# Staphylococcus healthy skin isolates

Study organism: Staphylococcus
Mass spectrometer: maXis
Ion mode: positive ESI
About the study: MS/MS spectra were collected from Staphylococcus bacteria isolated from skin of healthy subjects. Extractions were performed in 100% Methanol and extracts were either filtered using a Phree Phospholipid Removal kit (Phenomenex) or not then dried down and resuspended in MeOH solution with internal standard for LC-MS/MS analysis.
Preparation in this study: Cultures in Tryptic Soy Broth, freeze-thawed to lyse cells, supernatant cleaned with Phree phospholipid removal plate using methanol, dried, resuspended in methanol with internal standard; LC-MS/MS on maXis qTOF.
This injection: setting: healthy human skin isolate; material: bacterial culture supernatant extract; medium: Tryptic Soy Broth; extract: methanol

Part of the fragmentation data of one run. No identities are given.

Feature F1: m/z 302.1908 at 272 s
m/z 102.0529 = 18 / 120.0442 = 3 / 123.0896 = 5 / 130.0494 = 31 / 131.0517 = 7 / 148.0564 = 34 / 149.0630 = 8 / 155.1380 = 3 / 173.0590 = 4 / 183.1012 = 2 / 192.1523 = 9 / 200.1155 = 4 / 203.0555 = 2 / 224.1249 = 5 / 227.1773 = 4 / 241.0751 = 7 / 256.0748 = 3 / 256.1722 = 8 / 257.0587 = 4 / 261.1785 = 4 / 274.1810 = 5 / 283.1906 = 4 / 284.1896 = 6 / 302.1873 = 100

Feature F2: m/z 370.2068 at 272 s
m/z 86.0941 = 8 / 160.0527 = 8 / 178.0653 = 14 / 183.1501 = 23 / 187.0557 = 4 / 188.0273 = 4 / 189.0489 = 4 / 206.0166 = 3 / 206.0521 = 16 / 207.0570 = 9 / 207.9580 = 3 / 211.1088 = 4 / 211.1426 = 9 / 217.0785 = 3 / 229.1523 = 100 / 230.1152 = 3 / 230.1604 = 12 / 257.1974 = 3 / 258.1122 = 4 / 273.0810 = 6 / 273.1333 = 94 / 274.0346 = 3 / 274.0920 = 4 / 274.1376 = 16 / 297.2081 = 3 / 301.1285 = 58 / 302.1288 = 8 / 324.0915 = 5

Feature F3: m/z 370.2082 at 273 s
m/z 86.0950 = 11 / 116.0748 = 6 / 130.0413 = 8 / 132.0994 = 13 / 178.0679 = 7 / 183.0614 = 10 / 183.1239 = 5 / 183.1532 = 14 / 188.0439 = 12 / 206.0577 = 12 / 207.0530 = 9 / 211.1398 = 20 / 217.0646 = 6 / 229.0344 = 6 / 229.1501 = 100 / 230.1522 = 20 / 238.0895 = 7 / 269.1572 = 6 / 273.1328 = 72 / 274.1440 = 11 / 301.1282 = 37 / 302.1326 = 9 / 306.0335 = 6 / 314.8215 = 10 / 320.9040 = 5 / 323.0652 = 5 / 368.0949 = 5 / 368.2290 = 5

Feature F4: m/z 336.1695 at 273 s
m/z 116.0555 = 17 / 132.0906 = 15 / 143.1155 = 18 / 167.0562 = 24 / 170.0992 = 24 / 171.1040 = 18 / 171.1563 = 28 / 173.1179 = 19 / 188.1330 = 16 / 200.1207 = 17 / 211.1214 = 18 / 217.0943 = 18 / 229.1588 = 16 / 244.1249 = 24 / 247.0434 = 15 / 270.1125 = 13 / 272.1696 = 13 / 291.1057 = 13 / 314.0066 = 10 / 336.1701 = 100

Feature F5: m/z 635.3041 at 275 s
m/z 88.0382 = 15 / 105.0587 = 11 / 116.0652 = 11 / 167.1161 = 14 / 218.1004 = 14 / 224.1192 = 11 / 229.1570 = 12 / 230.1147 = 11 / 231.1276 = 12 / 233.1211 = 16 / 244.1308 = 17 / 255.0583 = 12 / 255.1082 = 13 / 261.1241 = 12 / 277.2127 = 14 / 293.2326 = 14 / 305.1466 = 15 / 357.1793 = 100 / 358.1738 = 23 / 421.3053 = 14 / 440.2021 = 15 / 441.2090 = 12 / 461.1869 = 12 / 492.2541 = 22 / 520.2369 = 74 / 521.2328 = 19 / 600.2791 = 11 / 635.3071 = 83

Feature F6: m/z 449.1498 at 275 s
m/z 116.0671 = 11 / 146.0579 = 17 / 185.0872 = 11 / 207.1161 = 13 / 211.0305 = 14 / 227.0426 = 11 / 227.0654 = 14 / 231.1257 = 16 / 244.1335 = 10 / 247.1056 = 11 / 252.0688 = 12 / 277.1855 = 11 / 285.1220 = 12 / 301.0476 = 10 / 318.1760 = 11 / 328.1173 = 15 / 336.1335 = 14 / 338.9477 = 14 / 355.0157 = 11 / 357.0317 = 10 / 359.9745 = 16 / 393.0349 = 29 / 393.0831 = 100 / 394.1035 = 26 / 394.1973 = 13 / 408.1145 = 18 / 446.2425 = 11 / 449.1440 = 50

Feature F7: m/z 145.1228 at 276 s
m/z 89.0584 = 6 / 103.0746 = 21 / 110.0957 = 13 / 118.0660 = 13 / 122.0277 = 16 / 145.1189 = 100

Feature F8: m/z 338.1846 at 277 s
m/z 197.1311 = 10 / 204.1178 = 12 / 205.0332 = 10 / 215.0326 = 4 / 218.0885 = 9 / 219.0701 = 7 / 223.0226 = 5 / 247.1211 = 10 / 247.1332 = 10 / 293.1831 = 17 / 308.1296 = 8 / 310.0385 = 11 / 336.1139 = 11 / 336.1482 = 10 / 336.1926 = 18 / 338.1847 = 100

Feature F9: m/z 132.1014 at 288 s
m/z 86.0821 = 58 / 86.0958 = 100

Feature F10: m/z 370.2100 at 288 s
m/z 132.0967 = 6 / 148.0574 = 7 / 183.1482 = 21 / 188.0397 = 22 / 206.0574 = 19 / 207.0391 = 6 / 213.1314 = 8 / 222.1248 = 6 / 229.1107 = 9 / 229.1542 = 100 / 230.1575 = 9 / 231.1173 = 21 / 232.0927 = 9 / 261.1241 = 5 / 267.2045 = 7 / 270.9301 = 6 / 273.1330 = 91 / 274.0817 = 4 / 274.1329 = 10 / 277.1748 = 8 / 301.1235 = 36 / 302.1285 = 8 / 304.1182 = 8 / 317.2151 = 5 / 328.1794 = 6 / 341.0852 = 4 / 352.2874 = 6 / 368.1763 = 6

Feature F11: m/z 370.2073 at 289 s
m/z 102.0587 = 6 / 107.0514 = 6 / 109.0754 = 4 / 183.1466 = 14 / 188.0066 = 4 / 188.0612 = 5 / 188.9915 = 4 / 197.1380 = 5 / 206.0524 = 9 / 207.0538 = 6 / 209.1151 = 7 / 211.1434 = 6 / 229.0509 = 4 / 229.1520 = 100 / 230.1099 = 5 / 230.1574 = 18 / 255.1237 = 8 / 267.1575 = 7 / 273.1341 = 39 / 284.9679 = 5 / 291.0152 = 7 / 301.1319 = 38 / 303.1302 = 7 / 305.0305 = 5 / 306.0354 = 6 / 336.2130 = 4 / 353.2124 = 7 / 353.2780 = 5

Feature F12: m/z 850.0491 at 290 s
m/z 212.9021 = 7 / 229.1564 = 8 / 230.1107 = 5 / 245.1138 = 5 / 245.9369 = 6 / 248.1469 = 5 / 248.9158 = 6 / 256.1187 = 6 / 267.1154 = 5 / 285.2115 = 5 / 299.9164 = 7 / 349.1195 = 6 / 372.9857 = 5 / 392.1674 = 10 / 392.9506 = 7 / 428.1941 = 7 / 481.9839 = 7 / 581.9743 = 5 / 611.7641 = 5 / 675.9892 = 9 / 676.9945 = 6 / 696.9944 = 6 / 807.9070 = 18 / 808.0009 = 100 / 808.3086 = 6 / 808.9985 = 32 / 809.8975 = 6 / 850.0504 = 49

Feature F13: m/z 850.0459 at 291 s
m/z 173.9767 = 6 / 184.2079 = 6 / 197.1295 = 5 / 215.1437 = 5 / 227.9308 = 7 / 230.1150 = 6 / 245.1104 = 8 / 248.9104 = 8 / 267.0822 = 6 / 299.9172 = 8 / 320.9090 = 7 / 360.1427 = 5 / 363.2116 = 5 / 377.9945 = 5 / 386.2435 = 5 / 435.1258 = 5 / 472.8654 = 6 / 473.2827 = 5 / 543.9549 = 5 / 564.9868 = 6 / 609.2309 = 6 / 675.9860 = 19 / 807.4940 = 6 / 807.8769 = 6 / 807.9934 = 100 / 808.9302 = 8 / 808.9925 = 17 / 850.0531 = 34

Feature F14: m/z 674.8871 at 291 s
m/z 120.0800 = 40 / 147.0927 = 15 / 207.1090 = 20 / 227.1669 = 13 / 229.0624 = 66 / 229.1133 = 28 / 229.1559 = 16 / 232.0341 = 13 / 233.1645 = 18 / 242.1851 = 32 / 244.1289 = 26 / 247.0488 = 20 / 253.1412 = 13 / 257.2022 = 19 / 260.1961 = 18 / 330.1824 = 13 / 342.2033 = 100 / 348.1442 = 19 / 349.1023 = 13 / 349.1441 = 15 / 358.1223 = 13 / 366.1523 = 17 / 376.1230 = 37 / 388.2791 = 23 / 394.1494 = 30 / 455.2651 = 14 / 473.2780 = 30 / 491.2945 = 13

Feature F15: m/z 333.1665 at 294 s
m/z 86.0955 = 20 / 161.0371 = 19 / 174.1136 = 28 / 188.1440 = 15 / 189.1504 = 21 / 190.9476 = 13 / 201.1189 = 22 / 220.1306 = 100 / 221.1387 = 16 / 229.1213 = 17 / 234.1426 = 5 / 287.8980 = 14 / 299.1476 = 17 / 316.2535 = 25 / 331.3051 = 12

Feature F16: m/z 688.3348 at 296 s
m/z 89.0630 = 6 / 116.0691 = 10 / 147.0974 = 5 / 183.0941 = 5 / 183.1468 = 28 / 211.1414 = 28 / 212.1409 = 6 / 229.1523 = 7 / 244.1237 = 5 / 250.0623 = 25 / 268.0686 = 44 / 269.0759 = 11 / 326.2063 = 100 / 326.2784 = 5 / 327.2110 = 19 / 335.1479 = 78 / 336.1299 = 5 / 336.1567 = 15 / 356.1386 = 5 / 363.1399 = 35 / 364.1419 = 14 / 386.1422 = 5 / 460.1956 = 18 / 545.2779 = 5 / 573.1884 = 6 / 573.2724 = 34 / 574.2939 = 14 / 688.3356 = 29

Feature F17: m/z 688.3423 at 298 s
m/z 116.0703 = 15 / 183.1471 = 64 / 184.1252 = 7 / 184.1499 = 11 / 211.1438 = 66 / 220.1036 = 8 / 229.1551 = 16 / 250.0641 = 10 / 268.0302 = 7 / 268.0677 = 77 / 269.0782 = 15 / 279.0916 = 8 / 282.1069 = 8 / 307.1782 = 12 / 326.2049 = 100 / 327.2084 = 28 / 328.1978 = 7 / 335.1474 = 81 / 336.1490 = 38 / 363.1460 = 56 / 364.1420 = 12 / 460.2033 = 40 / 461.2141 = 12 / 573.1773 = 8 / 573.2795 = 52 / 574.2921 = 10 / 611.2094 = 7 / 688.3406 = 20

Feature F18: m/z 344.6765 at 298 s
m/z 86.0874 = 11 / 116.0706 = 100 / 117.0617 = 9 / 148.0352 = 6 / 183.1488 = 14 / 188.1447 = 10 / 211.1044 = 6 / 229.1544 = 19 / 230.1028 = 8 / 230.1565 = 13 / 234.1223 = 4 / 236.1057 = 7 / 250.0615 = 12 / 251.9100 = 3 / 264.0964 = 6 / 268.0654 = 21 / 269.0648 = 8 / 269.0857 = 9 / 305.0690 = 3 / 307.0775 = 9 / 319.6860 = 6 / 335.1094 = 6 / 335.1490 = 37

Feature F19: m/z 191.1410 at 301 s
m/z 107.0467 = 13 / 135.0747 = 17 / 149.0934 = 15 / 172.1963 = 2 / 191.1395 = 100

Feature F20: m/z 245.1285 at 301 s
m/z 131.1064 = 72 / 179.1043 = 100 / 191.1794 = 100

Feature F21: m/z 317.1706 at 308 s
m/z 120.9671 = 51 / 213.1606 = 95 / 226.1805 = 68 / 264.2273 = 42 / 270.0699 = 48 / 272.1805 = 82 / 299.1900 = 100 / 301.1498 = 62 / 315.1672 = 51

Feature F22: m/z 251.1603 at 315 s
m/z 139.0455 = 7 / 168.0690 = 3 / 228.9893 = 10 / 230.0434 = 8 / 251.1591 = 100

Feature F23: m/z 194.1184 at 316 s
m/z 136.0768 = 29 / 137.0840 = 23 / 139.0144 = 19 / 167.0638 = 45 / 175.9219 = 12 / 179.0885 = 23 / 194.1153 = 100

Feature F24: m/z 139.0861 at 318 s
m/z 121.0597 = 3 / 139.0860 = 100

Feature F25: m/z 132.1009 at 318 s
m/z 86.1002 = 34 / 132.1021 = 100

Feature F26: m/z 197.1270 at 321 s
m/z 100.0775 = 5 / 141.1311 = 3 / 168.0803 = 3 / 169.1334 = 14 / 170.1327 = 2 / 197.1249 = 100

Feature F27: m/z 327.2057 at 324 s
m/z 123.0945 = 9 / 135.0872 = 7 / 136.0882 = 6 / 142.0531 = 8 / 163.1179 = 20 / 164.1269 = 5 / 177.1403 = 8 / 187.1201 = 9 / 197.1372 = 9 / 205.1236 = 15 / 213.1541 = 9 / 227.0599 = 6 / 239.1180 = 6 / 244.1304 = 12 / 249.1732 = 6 / 267.2647 = 11 / 268.1571 = 8 / 269.1665 = 10 / 285.2792 = 7 / 309.1432 = 6 / 309.1731 = 10 / 310.2083 = 9 / 310.2662 = 6 / 314.9316 = 10 / 321.0936 = 9 / 323.0478 = 10 / 325.2455 = 7 / 327.2031 = 100

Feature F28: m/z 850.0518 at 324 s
m/z 177.0530 = 7 / 194.1014 = 11 / 236.9411 = 10 / 240.1705 = 9 / 250.8779 = 8 / 251.0649 = 7 / 253.1253 = 9 / 258.9713 = 8 / 280.9868 = 8 / 319.9384 = 7 / 339.9333 = 7 / 379.1500 = 7 / 433.2379 = 7 / 452.9117 = 7 / 563.9471 = 9 / 566.9504 = 7 / 579.9658 = 7 / 626.0063 = 6 / 655.8326 = 6 / 655.9589 = 8 / 675.9747 = 11 / 676.0347 = 10 / 807.9467 = 22 / 808.0005 = 100 / 808.9394 = 10 / 808.9916 = 19 / 843.3340 = 7 / 850.0479 = 32

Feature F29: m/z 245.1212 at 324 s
m/z 114.0947 = 76 / 189.1436 = 51 / 217.1103 = 100 / 218.1262 = 53

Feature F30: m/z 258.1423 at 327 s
m/z 112.0482 = 18 / 144.0784 = 12 / 156.0847 = 22 / 171.1012 = 11 / 198.1267 = 8 / 199.1178 = 4 / 205.1933 = 13 / 209.2042 = 13 / 212.1375 = 22 / 213.1442 = 3 / 221.0969 = 4 / 239.1543 = 10 / 254.1620 = 9 / 258.1452 = 100
